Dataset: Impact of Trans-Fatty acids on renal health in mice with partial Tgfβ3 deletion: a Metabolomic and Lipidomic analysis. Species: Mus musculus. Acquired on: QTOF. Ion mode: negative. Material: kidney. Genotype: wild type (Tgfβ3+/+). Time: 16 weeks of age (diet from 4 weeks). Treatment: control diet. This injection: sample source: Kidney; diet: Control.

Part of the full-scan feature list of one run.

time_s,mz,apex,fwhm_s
106,393.172,2.8e3,15
106,529.305,2.3e3,6
106,457.098,1.0e3,8
107,343.228,2.7e3,16
107,182.897,1.2e3,77
107,471.116,1.1e3,17
107,328.186,1.1e3,28
108,498.263,1.1e3,5
108,504.067,1.0e3,101
109,256.934,1.1e3,47
111,357.028,2.2e3,166
111,193.030,1.4e3,102
113,239.905,1.7e3,64
114,281.249,3.2e3,6
114,180.917,1.5e3,75
115,207.976,1.0e3,57
116,164.930,1.4e3,80
116,600.350,1.0e3,5
117,211.021,1.8e3,163
117,361.167,1.1e3,7
119,291.200,2.4e3,9
120,263.867,1.1e3,115
121,317.213,1.6e3,8
122,531.274,2.9e3,8
122,386.238,2.1e3,7
122,282.011,2.0e3,177
122,221.970,1.1e3,14
123,410.237,1.4e3,6
124,450.263,4.0e3,8
124,299.025,1.1e3,76
124,336.861,1.0e3,52
125,393.172,2.2e3,8
125,330.954,1.3e3,140
126,744.953,1.0e3,29
128,538.316,1.7e3,20
129,622.250,1.6e3,6
130,279.234,3.8e3,8
130,214.048,1.3e3,7
131,552.310,4.2e3,8
131,600.203,4.0e3,7
131,645.201,2.8e3,7
131,599.196,1.6e3,7
131,152.994,1.2e3,11
131,631.225,1.1e3,6
131,668.190,1.0e3,16
132,299.260,2.6e3,9
132,656.320,1.6e3,17
132,680.318,1.5e3,9
132,709.253,1.5e3,10
132,616.300,1.2e3,9
132,734.258,1.1e3,17
133,362.238,3.7e3,6
133,632.319,2.0e3,9
133,281.966,1.3e3,42
133,768.429,1.3e3,21
133,710.259,1.2e3,20
134,698.388,2.1e3,9
134,628.327,1.5e3,11
134,733.251,1.1e3,9
135,710.389,1.0e3,16
137,736.404,1.3e3,28
137,766.416,1.2e3,22
138,669.201,2.9e3,8
138,623.197,1.8e3,9
138,614.248,1.4e3,9
138,660.253,1.1e3,8
138,692.190,1.1e3,18
138,782.443,1.1e3,29
138,654.236,1.0e3,16
139,655.225,1.5e3,10
139,533.289,1.2e3,10
139,327.034,1.0e3,173
140,196.038,1.4e3,8
140,598.251,1.2e3,9
140,576.204,1.1e3,5
141,590.249,1.4e3,9
141,616.249,1.3e3,9
141,696.380,1.0e3,14
142,305.216,1.9e3,7
142,68.996,1.1e3,36
143,694.393,2.2e3,19
144,527.296,1.8e3,8
145,520.386,1.1e3,5
145,664.256,1.0e3,11
146,283.265,2.6e3,7
146,557.289,2.3e3,8
147,448.978,1.3e3,91
147,678.364,1.2e3,14
148,469.285,2.1e3,8
148,792.431,1.0e3,45
149,566.324,2.3e3,7
149,235.925,1.6e3,53
149,610.338,1.4e3,8
149,513.310,1.2e3,6
149,236.950,1.1e3,17
150,407.187,1.5e3,7
150,748.404,1.0e3,29
151,726.418,2.2e3,19
151,606.340,1.9e3,15
151,388.253,1.6e3,8
